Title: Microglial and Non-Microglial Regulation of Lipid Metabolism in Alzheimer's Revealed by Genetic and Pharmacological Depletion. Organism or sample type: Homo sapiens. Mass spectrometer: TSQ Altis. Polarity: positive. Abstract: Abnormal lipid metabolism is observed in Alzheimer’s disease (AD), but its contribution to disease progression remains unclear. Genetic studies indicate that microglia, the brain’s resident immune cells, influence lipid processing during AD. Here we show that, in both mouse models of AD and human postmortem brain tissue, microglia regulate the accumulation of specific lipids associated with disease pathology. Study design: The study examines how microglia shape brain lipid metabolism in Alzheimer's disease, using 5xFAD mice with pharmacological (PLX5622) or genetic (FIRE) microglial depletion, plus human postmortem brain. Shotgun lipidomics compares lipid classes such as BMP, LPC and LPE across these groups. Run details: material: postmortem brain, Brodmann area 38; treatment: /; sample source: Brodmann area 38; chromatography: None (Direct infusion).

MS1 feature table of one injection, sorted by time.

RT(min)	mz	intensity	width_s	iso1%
5.54	880.1	3.3e5	9	-
5.54	869.5	2.9e5	52	-
5.54	690.6	2.8e5	24	-
5.54	868.2	2.7e5	5	72
5.56	726.9	3.7e5	10	-
5.56	730.0	3.5e5	6	-
5.56	720.0	3.3e5	18	-
5.56	954.8	2.7e5	22	-
5.57	806.8	5.2e5	11	-
5.57	762.3	4.5e5	6	-
5.57	663.7	4.2e5	285	-
5.57	613.4	4.0e5	12	-
5.57	945.0	3.2e5	10	-
5.57	608.0	3.1e5	9	-
5.58	753.9	7.4e5	4	-
5.58	748.9	4.1e5	17	-
5.58	715.6	4.0e5	42	-
5.58	703.7	3.9e5	10	-
5.58	873.6	3.7e5	82	84
5.58	801.3	3.3e5	10	-
5.58	898.0	3.1e5	18	-
5.60	606.0	6.0e5	3	-
5.60	747.9	4.1e5	17	-
5.60	657.3	3.5e5	14	-
5.60	992.6	2.9e5	14	-
5.61	722.7	5.1e5	14	-
5.61	988.6	3.8e5	9	-
5.61	676.9	3.4e5	22	-
5.61	658.2	3.4e5	7	-
5.61	672.4	3.0e5	11	-
5.61	688.1	2.9e5	9	-
5.61	888.3	2.7e5	30	-
5.61	878.0	2.7e5	7	83
5.62	654.5	3.8e5	17	-
5.62	896.4	3.7e5	25	-
5.62	618.2	3.2e5	40	-
5.62	909.4	3.0e5	12	-
5.62	980.7	3.0e5	18	-
5.62	687.3	2.9e5	6	-
5.62	858.3	2.7e5	27	-
